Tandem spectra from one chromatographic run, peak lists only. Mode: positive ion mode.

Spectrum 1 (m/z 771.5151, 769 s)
771.517;94
761.595;10
760.582;16
756.553;6
599.504;7
580.531;7
579.522;19
578.523;43
577.520;21
340.293;6
339.290;6
265.257;7
196.007;7
195.003;100
185.075;7
184.074;65
176.993;6
146.981;8

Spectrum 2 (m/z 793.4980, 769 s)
793.496;73
782.564;14
760.578;13
740.530;11
739.529;18
604.534;17
459.250;11
342.304;12
341.306;24
340.292;29
339.290;100
337.275;16
216.989;12
198.975;61
186.078;11
185.078;10
184.074;98
146.982;17

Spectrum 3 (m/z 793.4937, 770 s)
793.489;75
782.559;9
740.531;8
739.521;14
605.545;10
604.543;20
603.529;27
341.298;16
340.288;19
339.288;64
338.274;10
337.273;9
301.208;8
265.252;9
216.979;13
198.973;45
184.073;100
146.981;8

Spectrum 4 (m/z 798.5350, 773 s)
798.531;26
796.618;11
796.529;7
795.593;11
795.498;16
794.606;11
794.501;14
782.560;23
604.544;8
603.531;10
459.254;12
340.290;8
339.288;11
198.974;20
195.003;59
185.075;15
184.073;100
146.982;19

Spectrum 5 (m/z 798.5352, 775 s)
798.536;21
796.622;7
795.609;10
795.502;12
794.506;22
783.571;6
604.539;13
459.249;17
441.238;7
339.290;8
198.975;15
195.004;82
185.990;5
185.078;8
184.074;100
176.992;9
146.983;19
125.001;8

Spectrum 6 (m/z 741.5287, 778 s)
741.521;7
735.581;7
734.566;6
730.548;8
727.504;5
726.501;6
601.502;7
600.515;10
599.500;8
552.503;36
551.503;100
313.277;7
239.240;9
195.004;7
184.073;52
146.985;14
125.000;8
123.119;5

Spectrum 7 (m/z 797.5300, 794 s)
797.531;100
795.600;10
794.501;18
793.490;20
782.565;16
656.566;7
655.566;11
606.549;9
605.543;24
604.536;35
603.534;14
339.289;9
265.250;8
198.975;10
195.002;92
184.074;91
149.132;8
146.982;18

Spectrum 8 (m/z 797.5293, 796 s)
797.529;63
794.501;10
793.493;17
656.564;7
655.564;10
625.515;7
605.539;17
604.533;27
603.532;12
341.300;8
340.298;10
265.249;11
198.974;19
196.004;7
195.003;100
184.073;61
176.992;7
146.982;13

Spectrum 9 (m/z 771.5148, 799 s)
771.517;100
769.587;9
768.558;7
761.585;10
760.589;18
756.546;15
723.495;7
603.526;9
599.504;8
579.529;28
578.523;33
577.520;20
196.007;12
195.004;95
184.073;83
146.981;29
121.100;12
109.099;7

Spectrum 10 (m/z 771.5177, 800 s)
771.516;95
768.576;9
761.581;10
760.596;16
757.560;11
756.558;12
603.530;15
580.529;11
579.524;19
578.523;42
577.521;18
341.304;8
339.292;9
265.253;8
195.003;100
185.080;11
184.074;69
146.985;15

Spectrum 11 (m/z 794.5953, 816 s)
794.595;17
792.493;47
782.566;10
760.578;10
655.576;16
605.543;17
604.537;46
603.533;90
515.276;9
342.305;11
341.305;51
340.292;35
339.290;94
265.252;14
195.002;19
185.075;10
184.073;100
167.981;22

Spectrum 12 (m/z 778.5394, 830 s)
778.531;51
775.548;8
637.521;7
599.500;8
595.468;9
592.534;11
591.536;22
577.512;11
573.476;10
390.276;9
386.273;7
385.276;12
342.310;9
341.305;27
340.289;10
339.289;32
184.073;100
146.981;64

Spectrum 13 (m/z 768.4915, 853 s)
768.490;31
766.553;21
765.554;10
764.561;6
764.517;9
756.553;12
752.504;8
626.519;14
625.512;17
577.522;7
226.953;14
186.077;6
185.992;6
185.073;9
184.074;100
167.979;10
158.966;7
146.982;14

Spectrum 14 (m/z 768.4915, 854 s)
768.488;25
766.555;11
765.553;11
764.553;9
757.569;5
756.553;4
725.550;4
627.520;5
626.521;4
625.520;11
339.292;7
195.002;4
186.076;4
185.989;6
185.074;12
184.074;100
167.982;7
146.981;8

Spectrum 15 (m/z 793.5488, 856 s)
793.555;10
791.589;14
790.567;12
782.568;9
778.540;6
726.557;9
725.559;23
666.488;8
606.550;17
605.549;21
543.497;9
542.491;18
341.307;7
185.079;12
184.074;100
146.982;21
135.112;6
125.000;10

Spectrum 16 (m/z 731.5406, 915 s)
731.539;13
727.565;4
185.078;6
184.073;100
124.999;4

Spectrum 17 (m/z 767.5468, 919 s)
767.558;16
765.534;6
764.497;8
756.555;8
752.514;6
745.485;6
726.562;13
725.559;13
707.437;5
703.585;6
667.499;6
625.520;7
621.478;10
599.521;8
543.496;5
185.075;7
184.072;100
146.983;15

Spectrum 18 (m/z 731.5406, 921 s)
731.539;9
185.076;5
184.074;100
125.000;4

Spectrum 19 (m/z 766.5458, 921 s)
766.542;19
764.530;14
763.597;10
762.589;8
730.560;8
726.560;14
725.558;26
625.516;13
621.485;6
577.527;7
542.490;13
313.271;9
186.076;6
185.076;8
184.074;100
164.007;8
146.983;10
131.084;8

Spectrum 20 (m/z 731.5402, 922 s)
731.539;11
185.076;6
184.074;100
166.063;3
124.999;3

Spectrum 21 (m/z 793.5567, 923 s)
791.580;14
790.578;11
789.616;3
783.569;12
782.569;26
778.539;3
745.477;6
725.556;5
666.475;4
622.480;5
621.491;8
606.548;5
605.553;5
543.489;3
186.077;3
185.077;12
184.074;100
146.981;7

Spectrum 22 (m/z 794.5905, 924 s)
794.590;15
792.581;15
791.580;4
784.585;4
783.570;10
782.571;30
745.482;4
726.552;5
725.556;6
666.486;4
622.488;5
621.488;5
605.549;4
599.494;4
542.490;5
185.076;8
184.074;100
146.982;15

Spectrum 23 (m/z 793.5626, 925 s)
791.569;7
790.574;13
787.593;3
786.608;4
784.574;4
783.570;10
782.568;23
778.529;4
745.483;6
725.555;9
667.474;3
625.515;3
622.495;3
621.483;11
606.554;6
185.078;6
184.074;100
146.981;5

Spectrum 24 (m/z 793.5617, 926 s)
793.572;5
791.570;7
790.567;12
784.573;4
783.572;13
782.563;19
778.542;4
745.477;6
725.549;4
667.491;3
622.487;5
621.487;7
606.554;4
605.550;4
185.079;9
184.074;100
146.981;7
125.001;4

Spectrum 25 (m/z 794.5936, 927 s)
794.601;6
792.584;14
791.571;4
790.575;3
787.606;3
786.605;3
784.572;6
783.573;10
782.568;18
746.481;2
726.560;3
725.563;6
621.486;8
542.485;4
185.077;7
184.074;100
146.983;13
125.000;7

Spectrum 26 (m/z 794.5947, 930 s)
794.597;7
792.584;16
791.577;6
790.579;5
786.605;5
784.574;4
783.574;12
782.567;20
745.487;3
622.492;4
621.484;6
600.508;3
543.490;3
542.491;6
185.077;12
184.074;100
146.981;14
125.000;5

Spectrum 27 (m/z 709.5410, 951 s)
707.540;25
706.539;38
186.078;3
185.076;11
184.074;100
125.000;4

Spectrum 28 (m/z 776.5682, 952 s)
776.579;16
774.574;4
774.523;4
773.527;6
772.514;8
754.529;4
729.506;4
728.525;9
726.556;4
725.553;4
542.493;4
463.229;4
390.280;5
292.292;3
184.074;100
146.985;13
125.001;4

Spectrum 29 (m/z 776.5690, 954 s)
776.565;21
774.519;5
773.526;13
772.524;10
754.530;7
728.505;7
637.553;7
390.278;9
387.293;9
361.273;7
292.304;6
185.079;15
184.074;100
146.982;24

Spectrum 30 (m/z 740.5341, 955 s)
740.525;16
738.531;5
737.576;8
736.565;14
729.520;10
728.522;11
725.547;6
603.518;5
602.520;18
601.517;33
599.497;5
523.470;5
306.277;6
186.079;7
185.075;11
184.073;100
146.981;20
125.002;6

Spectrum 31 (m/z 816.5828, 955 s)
816.591;9
814.691;10
814.620;8
814.551;4
813.636;10
813.557;3
812.592;7
808.586;4
805.550;4
804.550;5
630.563;3
629.546;4
628.552;4
621.493;7
185.077;6
184.073;100
146.981;12
124.999;4

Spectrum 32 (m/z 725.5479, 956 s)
725.553;47
669.444;9
666.479;10
583.504;13
546.457;9
545.452;13
543.495;27
542.489;45
524.471;9
523.470;38
484.288;10
365.262;8
364.259;30
361.272;40
266.282;20
239.236;8
184.074;47
146.982;100

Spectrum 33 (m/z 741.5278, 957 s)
741.526;5
728.519;15
706.534;6
695.456;10
681.453;6
669.434;8
602.520;20
601.517;36
571.454;5
545.451;6
339.293;5
265.254;6
263.236;5
185.074;8
184.073;100
164.013;8
146.982;20
124.997;7

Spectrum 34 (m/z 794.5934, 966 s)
794.598;21
792.576;5
791.559;4
783.567;4
782.572;8
754.536;9
729.532;5
728.513;13
669.436;3
607.551;4
606.550;8
605.547;16
545.451;6
523.469;6
185.076;9
184.073;100
146.981;14
125.000;6

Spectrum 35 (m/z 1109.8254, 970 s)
1107.821;7
780.548;9
758.569;11
756.546;21
755.537;44
754.539;100
734.568;8
733.555;25
732.556;66
729.537;12
728.524;17
726.583;9
706.537;14
696.469;13
695.456;12
571.469;13
184.073;69
146.983;15

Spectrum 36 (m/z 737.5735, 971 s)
735.566;10
734.563;28
733.560;29
186.078;6
185.077;17
184.075;100

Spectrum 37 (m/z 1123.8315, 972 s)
782.565;18
780.549;13
758.548;13
757.536;11
756.544;18
755.539;38
754.535;100
734.569;12
733.561;23
732.558;51
729.527;11
728.524;25
707.534;9
706.546;15
703.575;9
696.471;12
695.463;22
184.073;53

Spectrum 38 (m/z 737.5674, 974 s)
735.567;12
734.563;30
733.558;27
186.078;7
185.077;20
184.074;100
125.000;3

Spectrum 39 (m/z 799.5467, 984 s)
799.553;12
797.619;13
797.515;12
796.620;26
796.514;8
782.539;8
781.548;9
780.554;8
754.523;5
728.512;7
607.551;5
606.560;8
605.548;5
576.511;6
195.003;18
185.075;15
184.073;100
146.982;14

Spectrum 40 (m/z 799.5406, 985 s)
799.543;22
797.616;14
797.515;5
796.614;17
796.516;8
781.549;5
780.566;10
754.531;12
729.508;8
607.562;9
606.552;13
597.495;5
195.002;9
186.077;6
185.077;15
184.073;100
146.981;20
124.998;9

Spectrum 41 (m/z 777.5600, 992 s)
775.585;6
774.592;8
774.539;6
754.531;5
721.475;14
598.486;12
597.481;39
576.507;10
575.501;32
465.233;5
392.290;6
389.308;6
263.239;4
239.237;9
185.076;4
184.072;59
164.992;6
146.982;100

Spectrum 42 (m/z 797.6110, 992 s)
797.613;12
795.603;5
794.598;11
782.554;5
781.552;9
780.555;17
758.566;6
754.530;6
607.559;10
606.551;31
605.545;42
339.284;5
195.003;8
185.077;8
184.073;100
146.980;15
124.999;6
109.100;6

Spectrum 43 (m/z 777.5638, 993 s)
774.596;8
774.545;8
754.547;8
721.471;19
605.548;7
598.492;13
597.487;43
577.519;8
576.508;10
575.506;34
502.336;8
465.240;9
389.302;15
263.235;8
239.235;13
184.074;60
149.133;7
146.982;100

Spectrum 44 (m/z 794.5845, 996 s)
792.586;17
791.550;4
782.558;4
781.555;9
780.548;12
758.560;5
607.550;8
606.549;23
605.551;35
339.290;4
267.267;3
195.002;4
186.077;4
185.077;7
184.073;100
146.982;14
125.000;3
95.084;4

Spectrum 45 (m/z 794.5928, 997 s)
792.595;13
791.543;4
782.573;3
781.561;7
780.556;14
758.566;4
653.541;3
607.556;6
606.557;18
605.554;45
575.517;5
341.303;4
339.296;4
247.242;3
185.079;10
184.075;100
146.984;15
125.002;6

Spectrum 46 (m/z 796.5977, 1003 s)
796.593;16
794.603;6
793.586;6
782.559;5
781.556;8
780.551;8
758.575;4
654.549;6
653.557;4
607.558;5
606.554;12
605.551;26
339.296;4
265.250;4
195.003;7
185.078;4
184.074;100
146.981;17

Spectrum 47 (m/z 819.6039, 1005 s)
819.611;7
816.583;6
816.545;4
815.700;6
806.565;4
780.553;4
760.572;4
759.573;6
758.568;7
755.541;3
754.528;7
597.486;7
549.483;3
198.974;8
185.076;11
184.073;100
166.060;5
146.981;15

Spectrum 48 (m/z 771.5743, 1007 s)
771.565;2
769.575;6
768.568;10
767.576;15
766.570;2
759.571;8
758.565;14
756.546;3
754.532;4
597.483;4
575.497;3
186.077;4
185.077;10
184.074;100
146.981;9
125.000;3

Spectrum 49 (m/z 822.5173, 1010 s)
822.517;12
820.612;6
819.598;5
818.599;12
780.541;4
766.562;6
761.571;3
755.524;4
754.526;13
695.460;5
571.465;4
550.478;4
549.483;4
198.975;7
185.071;13
184.072;100
146.981;22

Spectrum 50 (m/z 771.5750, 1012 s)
771.579;3
769.579;6
768.580;13
767.577;21
766.585;4
760.578;3
759.572;9
758.566;13
754.532;6
627.534;3
597.482;2
575.501;2
186.079;5
185.078;14
184.074;100
146.983;9
125.001;4

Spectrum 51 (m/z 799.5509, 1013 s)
799.547;12
797.590;17
796.588;17
788.567;5
784.578;6
782.557;3
781.557;6
780.560;5
754.552;3
623.494;4
607.557;3
606.556;5
195.001;11
185.078;10
184.074;100
164.006;3
146.981;12
124.999;8

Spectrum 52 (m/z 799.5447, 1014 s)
799.542;9
797.578;15
796.587;19
789.561;4
788.545;4
784.585;4
781.545;6
780.549;11
758.570;6
754.543;4
607.561;4
606.547;5
195.001;7
186.079;6
185.074;15
184.072;100
146.980;13
109.097;5

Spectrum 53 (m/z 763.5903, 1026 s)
761.582;6
760.578;11
759.574;16
627.536;4
577.521;3
186.079;3
185.076;11
184.074;100
125.000;3

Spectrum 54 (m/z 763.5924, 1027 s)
761.584;6
760.576;15
759.573;15
627.543;3
578.521;3
577.515;4
186.078;3
185.077;14
184.074;100
125.001;5

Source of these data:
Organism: Homo sapiens
MS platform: maXis
This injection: clinical group: cystic fibrosis; extract: ethyl acetate:methanol:water 2:2:1; material: lung tissue
Study: Cystic Fibrosis Human lung tissue
